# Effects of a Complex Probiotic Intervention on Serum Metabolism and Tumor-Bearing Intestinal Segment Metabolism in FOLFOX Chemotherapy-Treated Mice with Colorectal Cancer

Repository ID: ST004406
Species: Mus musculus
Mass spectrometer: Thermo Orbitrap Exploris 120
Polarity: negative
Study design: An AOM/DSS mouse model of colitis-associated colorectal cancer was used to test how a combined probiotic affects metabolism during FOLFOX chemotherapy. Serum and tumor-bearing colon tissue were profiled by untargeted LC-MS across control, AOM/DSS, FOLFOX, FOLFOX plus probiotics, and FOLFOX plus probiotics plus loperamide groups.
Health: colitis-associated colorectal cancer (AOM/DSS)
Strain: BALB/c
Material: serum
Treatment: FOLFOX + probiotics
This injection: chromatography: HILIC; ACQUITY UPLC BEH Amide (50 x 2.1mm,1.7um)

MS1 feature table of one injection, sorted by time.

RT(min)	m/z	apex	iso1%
0.73	309.118	2.8e5	-
0.73	250.967	2.6e5	-
0.73	277.073	2.4e5	-
0.73	403.159	2.0e5	-
0.73	229.143	1.9e5	-
0.73	411.321	1.8e5	-
0.73	191.001	1.7e5	-
0.73	805.568	1.6e5	-
0.73	105.019	1.5e5	-
0.74	509.287	1.7e6	27
0.74	180.033	7.7e5	-
0.74	91.055	7.1e5	-
0.74	313.091	3.0e5	-
0.74	135.044	2.7e5	-
0.74	866.548	2.3e5	-
0.74	963.634	2.1e5	-
0.74	294.045	1.8e5	-
0.74	831.501	1.7e5	-
0.74	368.082	1.5e5	-
0.74	763.555	1.4e5	-
0.74	789.504	1.4e5	-
0.75	315.082	1.1e6	-
0.75	140.010	7.0e5	-
0.75	753.454	1.7e5	-
0.75	172.036	1.4e5	-
0.75	97.004	1.4e5	-
0.75	268.030	1.3e5	-
0.75	765.455	1.3e5	-
0.76	249.062	4.3e5	-
0.76	751.440	3.7e5	52
0.76	903.547	1.3e5	-
0.77	261.052	1.4e6	-
0.77	255.046	5.3e5	-
0.77	871.582	5.2e5	-
0.77	926.565	2.6e5	-
0.77	324.047	2.2e5	-
0.77	355.284	1.9e5	-
0.77	858.579	1.9e5	-
0.77	447.168	1.7e5	-
0.77	850.598	1.5e5	-
0.77	512.305	1.4e5	-
0.77	93.953	1.3e5	-
0.77	947.587	1.2e5	-
0.77	329.072	1.2e5	-
0.78	874.611	9.0e5	41
0.78	870.577	5.0e5	-
0.78	133.050	4.3e5	-
0.78	93.841	2.4e5	-
0.78	147.946	1.7e5	-
0.78	957.580	1.6e5	-
0.78	94.065	1.3e5	-
0.78	439.232	1.2e5	-
0.78	96.956	9.3e4	-
0.79	99.008	1.1e6	-
0.79	789.573	4.9e5	-
0.79	778.535	3.2e5	-
0.79	218.045	3.1e5	-
0.79	942.539	2.4e5	-
0.79	765.524	2.3e5	-
0.79	365.195	9.9e4	-
0.81	920.597	5.9e5	56
0.81	87.014	3.0e5	-
0.81	137.035	1.7e5	-
0.81	920.502	1.4e5	-
0.81	929.544	1.3e5	-
0.81	407.290	1.2e5	-
0.81	124.971	1.1e5	-
0.82	892.564	1.6e6	51
0.82	253.030	1.1e6	-
0.82	868.564	9.5e5	48
0.82	896.598	8.2e5	52
0.82	483.271	5.8e5	29
0.82	287.015	5.0e5	-
0.82	954.560	3.5e5	54
0.82	363.072	3.3e5	-
0.82	127.001	2.6e5	-
0.82	982.597	2.6e5	51
0.82	972.547	2.1e5	-
0.82	904.524	1.3e5	-
0.82	251.014	1.3e5	-
0.82	945.516	1.2e5	-
0.82	922.512	9.8e4	-
0.82	221.081	9.8e4	-
0.82	132.867	8.3e4	-
0.83	240.035	5.1e5	-
0.83	239.091	5.0e5	-
0.83	293.050	2.4e5	-
0.83	790.577	2.3e5	-
0.83	683.098	1.6e5	-
0.83	243.898	1.5e5	-
0.83	897.666	1.5e5	-
0.83	93.034	1.3e5	-
0.83	203.946	1.2e5	-
0.83	535.302	8.1e4	-
0.83	95.025	7.7e4	-
0.83	116.071	7.3e4	-
0.84	369.227	1.5e6	24
0.84	341.268	1.3e6	-
0.84	87.006	9.1e5	-
0.84	157.050	2.2e5	-
0.84	383.290	1.8e5	-
0.84	257.014	1.7e5	-
0.84	769.556	9.8e4	-
0.84	932.565	9.4e4	-
0.84	144.967	9.0e4	-
0.84	754.536	7.6e4	-
0.84	335.151	7.3e4	-
0.85	353.232	9.4e5	25
0.85	236.004	8.5e5	-
0.85	261.024	8.2e5	14
0.85	321.136	7.5e5	-
0.85	272.992	4.3e5	-
0.85	143.071	4.2e5	-
0.85	195.086	3.6e5	-
0.85	135.066	2.6e5	-
0.85	956.577	2.5e5	-
0.85	432.222	1.8e5	-
0.85	998.569	1.7e5	-
0.85	170.996	1.4e5	-
0.85	517.388	1.3e5	-
0.85	973.552	1.3e5	-
0.85	322.977	1.2e5	-
0.85	295.066	1.2e5	-
0.85	362.076	1.1e5	-
0.85	165.019	1.1e5	-
0.85	174.012	9.0e4	-
0.86	278.050	1.8e6	15
0.86	212.980	1.3e6	7
0.86	279.034	1.2e6	11
0.86	99.008	1.1e6	-
0.86	280.066	1.0e6	11
0.86	244.997	5.7e5	-
0.86	331.190	4.2e5	-
0.86	227.091	3.4e5	-
0.86	174.055	3.2e5	-
0.86	970.535	2.7e5	48
0.86	187.959	2.4e5	-
0.86	922.610	1.5e5	-
0.86	276.035	1.3e5	-
0.86	118.992	1.1e5	-
0.87	254.014	1.8e6	7
0.87	169.011	1.2e6	-
0.87	171.986	4.7e5	-
0.87	319.121	3.4e5	-
0.87	200.128	2.8e5	-
0.87	300.986	2.8e5	-
0.87	299.185	2.7e5	-
0.87	399.183	2.6e5	-
0.87	208.028	2.3e5	-
0.87	899.679	2.3e5	72
0.87	307.004	1.8e5	-
0.87	285.009	1.6e5	-
0.87	319.957	1.5e5	-
0.87	578.376	1.1e5	-
0.87	432.975	9.7e4	-
0.88	902.544	3.3e5	-
0.88	229.019	1.6e5	-
0.88	263.967	1.5e5	-
0.88	291.962	1.3e5	-
0.88	876.624	1.1e5	-
0.88	778.498	8.3e4	-
0.88	896.527	8.3e4	-
0.89	173.117	1.1e6	13
0.89	417.025	2.1e5	-
0.89	345.093	2.1e5	-
0.89	251.077	2.1e5	-
0.89	433.001	1.7e5	-
0.89	365.088	1.6e5	-
0.89	320.072	1.3e5	-
0.89	259.190	1.3e5	-
0.89	85.066	1.2e5	-
0.90	87.012	9.7e5	-
0.90	257.076	3.2e5	-
0.90	329.232	2.0e5	-
0.90	411.009	1.4e5	-
0.90	87.016	1.3e5	-
0.90	294.929	1.3e5	-
0.90	82.954	1.1e5	-
0.90	1083.570	9.6e4	-
0.90	199.046	8.5e4	-
0.92	617.271	6.9e5	38
0.92	591.351	3.1e5	50
0.92	210.043	2.6e5	-
0.92	377.195	2.6e5	-
0.92	527.048	2.5e5	-
0.92	333.205	1.4e5	-
0.92	376.183	1.3e5	-
0.92	465.302	1.3e5	-
0.92	391.284	1.2e5	-
0.92	429.980	1.2e5	-
0.92	861.545	1.1e5	-
0.92	296.926	9.3e4	-
0.93	982.621	1.6e6	57
0.93	653.045	1.4e6	23
0.93	1002.589	9.9e5	55
0.93	323.002	7.8e5	-
0.93	901.541	5.8e5	-
0.93	978.589	5.3e5	57
0.93	543.022	5.2e5	-
0.93	502.028	4.3e5	-
